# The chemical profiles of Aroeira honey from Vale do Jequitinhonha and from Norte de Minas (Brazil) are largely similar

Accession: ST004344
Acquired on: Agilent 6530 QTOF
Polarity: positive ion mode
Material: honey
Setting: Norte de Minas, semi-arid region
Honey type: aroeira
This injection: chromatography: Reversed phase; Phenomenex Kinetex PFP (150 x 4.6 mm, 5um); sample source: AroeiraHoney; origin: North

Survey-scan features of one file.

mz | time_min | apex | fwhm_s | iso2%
126.969 | 3.46 | 1.2e3 | 7 | -
116.071 | 3.46 | 3.6e3 | 7 | -
110.072 | 3.46 | 1.7e3 | 6 | -
134.893 | 3.46 | 1.1e3 | 18 | -
107.049 | 3.47 | 1.8e3 | 5 | -
232.133 | 3.48 | 2.8e3 | 27 | -
219.017 | 3.48 | 1.3e3 | 18 | -
134.062 | 3.49 | 1.6e3 | 9 | -
279.162 | 3.49 | 1.2e3 | 5 | -
126.950 | 3.51 | 1.5e3 | 13 | -
144.981 | 3.51 | 1.2e3 | 17 | -
126.947 | 3.51 | 1.2e3 | 9 | -
120.954 | 3.52 | 1.8e3 | 18 | -
219.046 | 3.52 | 1.2e3 | 19 | -
158.997 | 3.53 | 2.0e3 | 18 | -
109.944 | 3.53 | 1.8e3 | 5 | -
106.065 | 3.54 | 4.5e3 | 5 | -
122.097 | 3.54 | 2.3e3 | 5 | -
329.172 | 3.54 | 1.4e3 | 8 | -
111.047 | 3.54 | 1.1e3 | 5 | -
105.034 | 3.54 | 1.1e3 | 10 | -
137.964 | 3.57 | 1.3e3 | 19 | -
273.185 | 3.57 | 1.1e3 | 9 | -
152.983 | 3.60 | 1.6e3 | 27 | -
441.802 | 3.61 | 1.1e3 | 25 | -
297.239 | 3.62 | 1.8e3 | 11 | -
126.970 | 3.62 | 1.4e3 | 9 | -
102.128 | 3.62 | 1.3e3 | 9 | -
244.944 | 3.62 | 1.2e3 | 9 | -
234.148 | 3.65 | 1.1e3 | 8 | -
314.085 | 3.66 | 1.7e3 | 9 | -
166.959 | 3.67 | 1.9e3 | 24 | -
116.931 | 3.67 | 1.2e3 | 26 | -
120.907 | 3.67 | 1.0e3 | 16 | -
128.071 | 3.68 | 1.2e3 | 4 | -
234.989 | 3.69 | 1.1e3 | 10 | -
109.944 | 3.70 | 2.6e3 | 3 | -
122.097 | 3.71 | 3.5e3 | 3 | -
125.928 | 3.71 | 1.4e3 | 4 | -
109.101 | 3.71 | 1.3e3 | 6 | -
255.270 | 3.71 | 1.3e3 | 5 | -
238.071 | 3.71 | 1.1e3 | 13 | -
180.977 | 3.71 | 1.1e3 | 8 | -
121.030 | 3.72 | 2.7e3 | 4 | -
220.145 | 3.72 | 1.5e3 | 10 | -
315.158 | 3.72 | 1.4e3 | 8 | -
124.040 | 3.72 | 1.1e3 | 4 | -
167.034 | 3.73 | 1.6e3 | 14 | -
142.907 | 3.73 | 1.4e3 | 13 | -
297.241 | 3.73 | 2.3e3 | 5 | -
414.270 | 3.73 | 1.9e3 | 34 | -
329.173 | 3.74 | 1.9e3 | 10 | -
100.957 | 3.76 | 1.7e3 | 23 | -
186.969 | 3.76 | 1.4e3 | 6 | -
254.995 | 3.76 | 1.4e3 | 17 | -
179.071 | 3.78 | 1.4e3 | 9 | -
174.991 | 3.78 | 1.3e3 | 31 | -
303.069 | 3.78 | 1.3e3 | 10 | -
143.034 | 3.80 | 1.1e3 | 6 | -
381.144 | 3.81 | 2.7e3 | 87 | -
279.159 | 3.82 | 1.7e3 | 33 | -
116.071 | 3.83 | 2.3e3 | 8 | -
152.903 | 3.83 | 1.9e3 | 33 | -
110.009 | 3.83 | 1.5e3 | 18 | -
441.801 | 3.83 | 1.3e3 | 22 | -
316.992 | 3.83 | 1.2e3 | 12 | -
270.966 | 3.84 | 1.2e3 | 7 | -
218.186 | 3.86 | 1.3e3 | 3 | -
133.926 | 3.87 | 1.5e3 | 6 | -
130.050 | 3.90 | 2.2e3 | 8 | -
152.981 | 3.90 | 1.2e3 | 11 | -
441.298 | 3.90 | 1.2e3 | 52 | -
142.905 | 3.90 | 1.1e3 | 10 | -
126.947 | 3.91 | 1.3e3 | 7 | -
127.074 | 3.91 | 1.1e3 | 11 | -
109.944 | 3.93 | 1.4e3 | 4 | -
125.927 | 3.93 | 1.3e3 | 2 | -
102.128 | 3.93 | 1.3e3 | 14 | -
167.032 | 3.93 | 1.3e3 | 6 | -
255.267 | 3.93 | 1.2e3 | 3 | -
122.965 | 3.94 | 2.1e3 | 4 | -
157.009 | 3.94 | 1.4e3 | 14 | -
301.208 | 3.94 | 1.1e3 | 5 | -
122.097 | 3.94 | 2.2e3 | 4 | -
275.111 | 3.94 | 1.8e3 | 13 | -
158.999 | 3.94 | 1.1e3 | 4 | -
116.931 | 3.95 | 1.9e3 | 9 | -
137.046 | 3.98 | 3.0e3 | 7 | -
126.967 | 3.98 | 1.3e3 | 10 | -
124.040 | 3.99 | 1.2e3 | 8 | -
114.947 | 4.00 | 1.8e3 | 18 | -
149.059 | 4.00 | 1.6e3 | 9 | -
303.069 | 4.01 | 1.2e3 | 13 | -
126.969 | 4.02 | 1.1e3 | 3 | -
114.950 | 4.04 | 1.3e3 | 10 | -
141.959 | 4.04 | 1.1e3 | 9 | -
112.956 | 4.06 | 1.7e3 | 13 | -
254.994 | 4.06 | 1.3e3 | 14 | -
329.083 | 4.06 | 1.1e3 | 10 | -
140.959 | 4.07 | 1.9e3 | 26 | -
100.933 | 4.07 | 1.8e3 | 33 | -
126.948 | 4.07 | 1.0e3 | 18 | -
115.931 | 4.08 | 1.1e3 | 5 | -
167.034 | 4.09 | 1.7e3 | 17 | -
392.289 | 4.09 | 1.1e3 | 18 | -
316.996 | 4.11 | 1.1e3 | 14 | -
162.113 | 4.11 | 1.1e3 | 3 | -
244.942 | 4.14 | 1.6e3 | 45 | -
265.022 | 4.14 | 1.5e3 | 9 | -
109.944 | 4.15 | 2.2e3 | 4 | -
414.270 | 4.15 | 2.0e3 | 43 | -
122.967 | 4.15 | 1.7e3 | 13 | -
407.117 | 4.15 | 1.7e3 | 11 | -
159.066 | 4.15 | 1.1e3 | 8 | -
157.007 | 4.16 | 1.3e3 | 12 | -
111.045 | 4.16 | 1.6e3 | 13 | -
122.097 | 4.17 | 2.7e3 | 5 | -
113.034 | 4.17 | 2.4e3 | 9 | -
120.954 | 4.17 | 2.1e3 | 27 | -
142.906 | 4.17 | 1.3e3 | 17 | -
943.991 | 4.18 | 1.2e3 | 12 | -
250.084 | 4.18 | 1.1e3 | 9 | -
329.173 | 4.19 | 1.5e3 | 4 | -
275.110 | 4.21 | 1.6e3 | 11 | -
156.981 | 4.22 | 2.9e3 | 8 | -
216.978 | 4.22 | 1.1e3 | 11 | -
144.980 | 4.24 | 1.2e3 | 5 | -
232.133 | 4.26 | 2.3e3 | 16 | -
204.055 | 4.27 | 1.2e3 | 7 | -
269.106 | 4.27 | 1.3e3 | 5 | -
393.300 | 4.28 | 1.7e3 | 4 | -
142.990 | 4.28 | 1.1e3 | 3 | -
104.009 | 4.29 | 1.3e3 | 11 | -
269.108 | 4.32 | 2.2e3 | 9 | -
270.967 | 4.32 | 1.1e3 | 18 | -
105.036 | 4.32 | 1.2e3 | 6 | -
109.944 | 4.33 | 2.1e3 | 4 | -
122.097 | 4.33 | 2.0e3 | 6 | -
109.100 | 4.33 | 1.1e3 | 5 | -
255.268 | 4.33 | 1.1e3 | 4 | -
111.043 | 4.33 | 1.1e3 | 6 | -
329.172 | 4.34 | 1.9e3 | 4 | -
271.263 | 4.36 | 1.1e3 | 7 | -
179.070 | 4.37 | 1.4e3 | 6 | -
137.064 | 4.38 | 2.6e3 | 4 | -
232.134 | 4.38 | 2.3e3 | 39 | -
315.157 | 4.38 | 1.4e3 | 15 | -
158.997 | 4.38 | 1.2e3 | 12 | -
132.102 | 4.38 | 1.1e3 | 7 | -
110.070 | 4.39 | 1.7e3 | 64 | -
441.297 | 4.40 | 1.1e3 | 14 | -
350.084 | 4.42 | 1.2e3 | 8 | -
106.972 | 4.43 | 1.2e3 | 8 | -
167.031 | 4.44 | 1.4e3 | 9 | -
137.964 | 4.44 | 1.2e3 | 14 | -
132.104 | 4.45 | 1.7e3 | 6 | -
234.148 | 4.47 | 1.1e3 | 18 | -
126.968 | 4.48 | 1.3e3 | 5 | -
174.992 | 4.48 | 1.1e3 | 6 | -
138.964 | 4.49 | 2.7e3 | 15 | -
407.115 | 4.50 | 1.0e3 | 9 | -
244.943 | 4.51 | 1.9e3 | 11 | -
109.944 | 4.52 | 1.6e3 | 3 | -
122.096 | 4.54 | 2.4e3 | 4 | -
116.976 | 4.54 | 4.7e3 | 177 | -
132.101 | 4.54 | 1.7e3 | 6 | -
152.982 | 4.54 | 1.6e3 | 16 | -
104.107 | 4.54 | 1.2e3 | 4 | -
230.142 | 4.55 | 1.4e3 | 5 | -
273.185 | 4.56 | 1.2e3 | 26 | -
110.069 | 4.57 | 2.1e3 | 6 | -
315.160 | 4.57 | 1.4e3 | 7 | -
145.049 | 4.57 | 1.1e3 | 9 | -
118.919 | 4.59 | 4.1e3 | 176 | -
166.959 | 4.59 | 1.6e3 | 19 | -
111.043 | 4.59 | 1.2e3 | 9 | -
149.062 | 4.60 | 1.5e3 | 6 | -
100.933 | 4.62 | 2.0e3 | 13 | -
244.943 | 4.62 | 2.0e3 | 12 | -
219.049 | 4.63 | 1.4e3 | 11 | -
179.071 | 4.63 | 1.3e3 | 21 | -
160.133 | 4.64 | 2.2e3 | 12 | -
265.025 | 4.65 | 1.4e3 | 14 | -
119.035 | 4.66 | 1.1e3 | 4 | -
316.992 | 4.67 | 1.1e3 | 11 | -
125.928 | 4.70 | 1.7e3 | 3 | -
109.944 | 4.70 | 1.6e3 | 4 | -
122.097 | 4.70 | 3.4e3 | 4 | -
923.013 | 4.71 | 4.9e3 | 58 | -
105.034 | 4.72 | 1.5e3 | 4 | -
303.145 | 4.72 | 1.1e3 | 4 | -
271.265 | 4.72 | 1.0e3 | 6 | -
316.999 | 4.74 | 1.1e3 | 7 | -
346.140 | 4.75 | 1.5e3 | 12 | -
248.149 | 4.77 | 1.5e3 | 18 | -
345.138 | 4.78 | 4.9e3 | 24 | -
174.991 | 4.78 | 1.4e3 | 4 | -
295.158 | 4.79 | 1.6e3 | 5 | -
419.317 | 4.80 | 1.3e3 | 8 | -
244.942 | 4.81 | 1.6e3 | 47 | -
